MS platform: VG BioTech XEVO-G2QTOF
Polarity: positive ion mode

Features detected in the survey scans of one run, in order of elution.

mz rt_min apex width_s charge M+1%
234.960 12.43 3.9e2 9 - -
363.161 12.43 3.2e2 14 - -
89.505 12.43 2.9e2 7 - -
183.989 12.43 1.5e2 6 - -
525.226 12.44 3.8e2 15 - -
170.098 12.44 2.4e2 8 - -
207.155 12.44 1.9e2 5 - -
234.969 12.45 4.1e2 5 - -
353.210 12.45 3.7e2 3 - -
363.153 12.45 2.5e2 5 - -
136.023 12.45 1.4e2 10 - -
349.171 12.46 4.2e2 6 - -
187.128 12.46 2.7e2 4 - -
381.169 12.46 2.1e2 10 - -
275.989 12.46 2.1e2 4 - -
284.330 12.46 2.0e2 23 - -
354.422 12.46 1.5e2 6 - -
200.163 12.46 1.3e2 3 - -
569.370 12.47 3.0e2 5 - -
246.118 12.47 1.7e2 11 - -
429.231 12.47 1.6e2 6 - -
240.161 12.48 2.9e2 6 - -
338.350 12.48 1.4e2 6 - -
105.954 12.48 1.4e2 6 - -
537.162 12.49 2.8e2 5 1 50
569.358 12.49 2.3e2 8 - -
231.094 12.49 2.3e2 12 - -
349.183 12.52 3.5e2 7 - -
331.147 12.52 1.4e2 3 - -
180.986 12.52 1.4e2 9 - -
184.983 12.54 1.8e2 7 - -
170.094 12.54 1.7e2 12 - -
536.171 12.55 3.8e2 5 - -
187.125 12.55 2.6e2 8 - -
207.159 12.56 3.8e2 9 - -
354.404 12.56 3.5e2 15 - -
365.171 12.56 3.5e2 6 - -
429.241 12.56 2.4e2 3 - -
235.179 12.56 2.3e2 14 - -
354.415 12.57 2.2e2 8 - -
335.195 12.58 4.6e2 10 1 32
234.965 12.58 3.2e2 6 - -
182.187 12.58 2.7e2 8 - -
351.188 12.58 2.5e2 4 - -
242.280 12.58 1.7e2 8 - -
102.092 12.58 1.6e2 10 - -
367.189 12.59 3.6e2 7 - -
369.202 12.59 1.4e2 7 - -
181.988 12.59 1.4e2 11 - -
684.209 12.59 1.4e2 4 - -
254.150 12.60 4.2e2 5 - -
519.288 12.60 1.4e2 9 - -
290.145 12.60 1.3e2 8 - -
565.145 12.61 1.9e2 7 - -
321.126 12.62 1.4e2 11 - -
365.162 12.63 3.6e2 6 - -
202.179 12.63 2.7e2 14 - -
255.160 12.63 2.1e2 6 - -
273.107 12.63 1.7e2 6 - -
254.154 12.66 4.6e2 6 - -
122.924 12.66 2.8e2 5 - -
275.127 12.66 2.7e2 8 - -
207.154 12.66 2.7e2 5 - -
353.203 12.66 2.4e2 7 - -
129.067 12.66 2.0e2 6 - -
413.178 12.66 1.7e2 8 - -
115.087 12.66 1.4e2 12 - -
240.160 12.67 2.7e2 6 - -
141.136 12.67 1.5e2 5 - -
191.958 12.68 2.4e2 5 - -
321.135 12.68 1.4e2 14 - -
111.092 12.69 2.0e2 3 - -
381.168 12.69 2.0e2 8 - -
399.202 12.69 1.6e2 16 - -
104.105 12.70 5.4e2 5 - -
349.176 12.70 4.7e2 13 - -
231.098 12.70 3.3e2 5 - -
103.954 12.70 1.5e2 6 - -
128.107 12.70 5.3e2 10 - -
171.148 12.70 4.5e2 5 - -
363.151 12.70 2.2e2 9 - -
721.486 12.70 1.5e2 9 - -
124.087 12.71 4.6e2 8 - -
180.990 12.71 2.1e2 3 - -
273.167 12.71 1.9e2 5 - -
183.984 12.71 1.8e2 2 - -
138.994 12.71 1.6e2 8 - -
399.191 12.72 2.5e2 6 - -
136.021 12.72 2.0e2 12 - -
183.988 12.72 1.8e2 10 - -
254.148 12.72 1.5e2 4 - -
143.125 12.72 1.4e2 4 - -
429.247 12.73 2.1e2 4 - -
122.926 12.76 2.1e2 2 - -
338.343 12.76 1.8e2 7 - -
122.098 12.77 1.5e2 4 - -
109.022 12.77 1.4e2 8 - -
313.902 12.80 4.8e2 4 - -
109.521 12.80 4.3e2 6 - -
102.033 12.82 4.2e2 2 - -
236.955 12.82 3.4e2 6 - -
138.979 12.82 2.5e2 6 - -
125.965 12.82 2.4e2 6 - -
81.520 12.82 2.4e2 2 - -
354.931 12.82 1.8e2 8 - -
110.521 12.82 1.8e2 9 - -
98.963 12.82 1.7e2 3 - -
132.035 12.83 2.8e2 4 - -
170.967 12.83 1.9e2 5 - -
196.996 12.84 2.0e2 5 - -
91.004 12.84 1.9e2 3 - -
449.105 12.84 1.7e2 2 - -
137.963 12.85 3.5e2 5 - -
191.477 12.85 1.5e2 3 - -
100.511 12.85 1.4e2 6 - -
178.991 12.87 4.7e2 4 - -
166.984 12.87 2.2e2 2 - -
169.084 12.87 1.8e2 8 - -
183.956 12.87 1.5e2 3 - -
143.040 12.88 2.9e2 5 - -
127.969 12.88 2.7e2 3 - -
313.908 12.88 2.3e2 2 - -
153.010 12.88 1.5e2 4 - -
200.971 12.89 2.7e2 3 - -
176.952 12.89 5.2e2 3 - -
108.961 12.89 2.2e2 5 - -
130.963 12.89 1.5e2 5 - -
166.953 12.89 1.5e2 1 - -
131.930 12.89 1.4e2 2 - -
224.989 12.90 2.4e2 4 - -
171.960 12.90 1.6e2 4 - -
109.519 12.90 1.4e2 5 - -
229.936 12.90 1.3e2 5 - -
249.912 12.90 2.3e2 2 - -
141.979 12.90 2.2e2 5 - -
146.979 12.90 1.6e2 5 - -
126.955 12.90 1.5e2 2 - -
166.989 12.90 1.3e2 6 - -
160.984 12.91 3.8e2 4 - -
258.911 12.91 2.7e2 3 - -
171.149 12.91 1.7e2 4 - -
258.885 12.91 3.5e2 3 - -
253.909 12.91 2.4e2 3 - -
354.834 12.91 2.3e2 2 - -
255.923 12.91 1.8e2 3 - -
186.954 12.94 3.1e2 3 - -
341.811 12.94 2.5e2 5 - -
186.989 12.94 1.7e2 3 - -
286.906 12.94 1.6e2 4 - -
153.012 12.94 1.5e2 4 - -
144.983 12.95 4.2e2 10 - -
140.951 12.95 3.6e2 9 - -
156.990 12.95 2.8e2 5 - -
168.999 12.95 1.9e2 5 - -
214.895 12.95 1.4e2 4 - -
254.914 12.95 3.8e2 7 - -
213.887 12.95 1.8e2 5 - -
196.999 12.96 1.8e2 6 - -
190.957 12.96 1.8e2 6 - -
142.988 12.96 1.6e2 8 - -
143.039 12.97 4.3e2 11 - -
102.013 12.97 3.9e2 2 - -
111.525 12.97 2.0e2 5 - -
102.035 12.97 1.5e2 6 - -
303.884 12.97 1.4e2 7 - -
174.959 12.97 1.3e2 5 - -
186.981 12.98 4.6e2 17 - -
146.982 12.98 2.5e2 8 - -
178.988 12.98 2.4e2 11 - -
137.988 12.98 1.7e2 10 - -
109.022 12.99 4.0e2 8 - -
154.970 12.99 3.7e2 5 - -
91.503 12.99 2.5e2 6 - -
112.519 12.99 2.4e2 3 - -
181.980 12.99 2.3e2 13 - -
242.985 12.99 2.0e2 5 - -
242.886 13.00 2.7e2 9 - -
149.931 13.00 1.4e2 10 - -
193.927 13.01 2.2e2 3 - -
234.954 13.01 2.1e2 12 - -
188.955 13.01 1.3e2 7 - -
172.960 13.02 2.0e2 7 - -
183.964 13.02 1.4e2 5 - -
219.929 13.04 2.0e2 8 - -
90.008 13.04 1.4e2 6 - -
199.989 13.07 4.0e2 10 - -
143.962 13.07 3.1e2 6 - -
147.935 13.07 2.2e2 14 - -
113.016 13.07 1.7e2 5 - -
99.512 13.07 1.6e2 9 - -
170.462 13.07 1.6e2 7 - -
195.995 13.08 4.0e2 11 - -
183.985 13.08 2.4e2 11 - -
111.969 13.08 1.6e2 11 - -
149.987 13.08 1.5e2 13 - -
149.454 13.09 2.3e2 4 - -
138.477 13.09 2.0e2 5 - -
242.429 13.09 2.0e2 7 - -
126.975 13.10 5.1e2 5 - -
154.967 13.10 4.5e2 12 - -
111.982 13.12 2.2e2 8 - -
145.954 13.12 1.7e2 14 - -
88.508 13.12 1.6e2 5 - -
170.968 13.12 1.5e2 7 - -
125.962 13.12 1.5e2 3 - -
178.993 13.13 2.4e2 7 - -
287.889 13.13 2.0e2 15 - -
156.964 13.13 2.0e2 9 - -
161.464 13.13 2.0e2 6 - -
90.508 13.14 2.2e2 12 - -
130.004 13.14 1.7e2 6 - -
219.929 13.15 2.0e2 6 - -
138.480 13.15 1.5e2 15 - -
96.963 13.16 2.6e2 4 - -
102.010 13.16 1.9e2 6 - -
140.958 13.16 1.7e2 7 - -
170.468 13.16 1.4e2 8 - -
200.973 13.17 1.4e2 8 - -
114.971 13.20 2.3e2 15 - -
142.957 13.21 2.4e2 5 - -
276.895 13.21 1.7e2 9 - -
144.982 13.21 1.6e2 4 - -
199.989 13.22 3.4e2 4 - -
102.014 13.22 2.3e2 9 - -
172.953 13.23 1.8e2 11 - -
96.960 13.25 3.3e2 19 - -
135.947 13.25 1.7e2 3 - -
142.962 13.25 4.4e2 11 - -
163.936 13.26 1.5e2 4 - -
111.985 13.27 1.4e2 12 - -
241.884 13.29 2.1e2 4 - -
275.890 13.29 1.8e2 16 - -
169.977 13.30 4.5e2 10 - -
154.970 13.30 3.1e2 5 - -
259.890 13.31 1.3e2 5 - -
154.965 13.34 3.2e2 10 - -
128.970 13.34 2.6e2 5 - -
184.962 13.34 2.0e2 6 - -
182.958 13.35 3.5e2 5 - -
158.005 13.36 3.5e2 7 - -
111.967 13.36 1.7e2 2 - -
131.928 13.36 1.7e2 2 - -
275.882 13.36 1.6e2 5 - -
140.962 13.36 1.4e2 6 - -
126.956 13.36 1.3e2 6 - -
135.945 13.38 4.9e2 3 - -
114.972 13.38 1.7e2 3 - -
156.966 13.39 3.9e2 26 - -
195.992 13.39 1.8e2 2 - -
183.984 13.40 2.0e2 3 - -
186.986 13.41 1.5e2 3 - -
114.965 13.41 1.4e2 14 - -
107.953 13.42 1.9e2 5 - -
128.973 13.42 1.7e2 3 - -
97.965 13.43 2.2e2 4 - -
140.996 13.44 2.1e2 6 - -
169.964 13.44 1.3e2 13 - -
154.994 13.45 2.4e2 5 - -
180.988 13.45 1.8e2 5 - -
187.960 13.48 2.5e2 9 - -
128.971 13.49 1.5e2 4 - -
263.864 13.51 1.7e2 7 - -
193.930 13.51 1.5e2 7 - -
241.879 13.52 1.9e2 5 - -
202.953 13.52 1.7e2 13 - -
195.996 13.52 1.5e2 6 - -
183.987 13.52 1.4e2 9 - -
186.980 13.53 2.6e2 4 - -
258.894 13.53 1.7e2 4 - -
159.948 13.55 1.7e2 4 - -
182.959 13.56 2.5e2 3 - -
161.970 13.56 1.8e2 12 - -
153.127 13.56 1.6e2 5 - -
187.965 13.57 2.4e2 2 - -
276.893 13.57 1.7e2 8 - -
241.884 13.58 1.7e2 8 - -
107.953 13.61 2.7e2 5 - -
275.886 13.61 2.0e2 6 - -
258.886 13.62 2.6e2 6 - -
187.961 13.62 2.3e2 2 - -
97.964 13.62 1.8e2 4 - -
100.932 13.62 1.8e2 8 - -
154.967 13.63 3.3e2 5 - -
147.929 13.64 1.4e2 3 - -
145.955 13.64 2.6e2 17 - -
89.940 13.65 1.8e2 7 - -
147.933 13.65 1.4e2 7 - -
96.963 13.66 1.5e2 10 - -
187.965 13.66 2.3e2 3 - -
182.958 13.66 1.6e2 3 - -
171.148 13.67 1.8e2 2 - -
154.987 13.68 1.8e2 8 - -
164.945 13.70 2.0e2 6 - -
184.990 13.70 1.9e2 4 - -
184.962 13.70 1.8e2 4 - -
163.965 13.71 1.3e2 3 - -
145.929 13.72 4.0e2 10 - -
158.003 13.72 3.4e2 4 - -
110.020 13.72 1.6e2 3 - -
154.992 13.76 1.6e2 5 - -
107.950 13.76 3.6e2 10 - -
182.960 13.76 2.3e2 4 - -
258.883 13.77 1.9e2 6 - -
140.993 13.77 1.4e2 5 - -
97.968 13.78 4.9e2 34 - -
169.974 13.78 1.6e2 5 - -
131.974 13.78 1.6e2 4 - -
131.934 13.78 1.4e2 5 - -
241.886 13.79 2.0e2 6 - -
130.008 13.80 1.4e2 3 - -
182.965 13.81 2.5e2 4 - -
258.886 13.82 1.9e2 4 - -
235.870 13.82 1.7e2 2 - -
156.962 13.82 1.7e2 3 - -
184.984 13.83 4.5e2 13 - -
161.968 13.84 3.2e2 8 - -
107.953 13.84 2.3e2 5 - -
97.971 13.84 3.1e2 2 - -
116.948 13.86 2.1e2 7 - -
161.971 13.86 1.6e2 3 - -
172.981 13.86 1.6e2 4 - -
154.990 13.86 1.7e2 6 - -
158.001 13.90 1.6e2 6 - -
130.009 13.90 1.5e2 7 - -
241.876 13.90 1.4e2 5 - -
185.946 13.90 1.4e2 5 - -
100.931 13.91 2.0e2 7 - -
107.947 13.91 1.9e2 7 - -
106.991 13.91 1.5e2 11 - -
183.989 13.91 1.5e2 8 - -
246.857 13.91 1.4e2 6 - -
157.972 13.93 1.4e2 2 - -
182.962 13.94 2.0e2 2 - -
96.962 13.94 2.0e2 7 - -
96.959 13.94 1.4e2 3 - -
154.988 13.96 1.6e2 8 - -
187.962 13.97 1.9e2 5 - -
235.869 13.97 1.4e2 2 - -
142.963 13.97 5.0e2 2 - -
187.968 13.97 1.6e2 2 - -
157.997 13.99 2.2e2 2 - -
241.884 13.99 2.1e2 3 - -
145.952 14.00 2.3e2 7 - -
161.966 14.00 2.0e2 2 - -
172.976 14.00 1.7e2 6 - -
171.150 14.00 1.4e2 4 - -
97.969 14.01 4.1e2 5 - -
149.937 14.01 1.3e2 4 - -
100.933 14.04 1.5e2 12 - -
116.949 14.05 1.4e2 5 - -
163.961 14.05 1.4e2 5 - -
186.982 14.06 1.9e2 5 - -
164.947 14.06 3.5e2 14 - -
145.929 14.07 3.3e2 5 - -
187.963 14.08 3.2e2 3 - -
158.005 14.08 2.0e2 2 - -
161.973 14.08 1.8e2 7 - -
156.963 14.08 1.4e2 5 - -
182.961 14.09 2.4e2 3 - -
241.888 14.09 1.6e2 3 - -
130.007 14.10 2.1e2 2 - -
186.979 14.10 1.6e2 2 - -
143.961 14.12 4.8e2 2 - -
184.986 14.12 3.6e2 12 1 18
145.955 14.12 2.9e2 7 - -
146.937 14.13 4.7e2 11 - -
183.986 14.13 1.3e2 5 - -
128.970 14.14 1.4e2 5 - -
153.129 14.14 1.5e2 2 - -
161.968 14.15 1.8e2 1 - -
96.963 14.16 2.0e2 6 - -
202.950 14.16 1.8e2 3 - -
241.881 14.16 1.6e2 5 - -
145.932 14.16 3.7e2 4 - -
182.962 14.19 2.8e2 5 - -
223.067 14.20 1.5e2 3 - -
169.980 14.20 1.4e2 4 - -
171.996 14.21 1.7e2 2 - -
161.968 14.21 2.2e2 3 - -
130.009 14.24 2.1e2 2 - -
140.997 14.24 1.3e2 3 - -
96.959 14.24 2.8e2 3 - -
100.932 14.24 1.3e2 2 - -
184.983 14.25 2.8e2 3 - -
182.958 14.26 1.6e2 3 - -
142.961 14.27 3.4e2 13 - -
158.003 14.27 2.8e2 4 1 13
187.963 14.27 2.3e2 4 - -
161.969 14.28 2.0e2 1 - -
241.886 14.28 2.0e2 1 - -
145.924 14.28 1.8e2 3 - -
157.999 14.30 1.8e2 2 - -
184.958 14.30 1.3e2 4 - -
117.934 14.31 5.2e2 15 - -
154.967 14.34 1.9e2 5 - -
131.970 14.35 1.3e2 12 - -
133.948 14.35 1.3e2 5 - -
145.930 14.36 5.4e2 7 - -
136.952 14.36 3.4e2 5 - -
258.885 14.36 1.8e2 2 - -
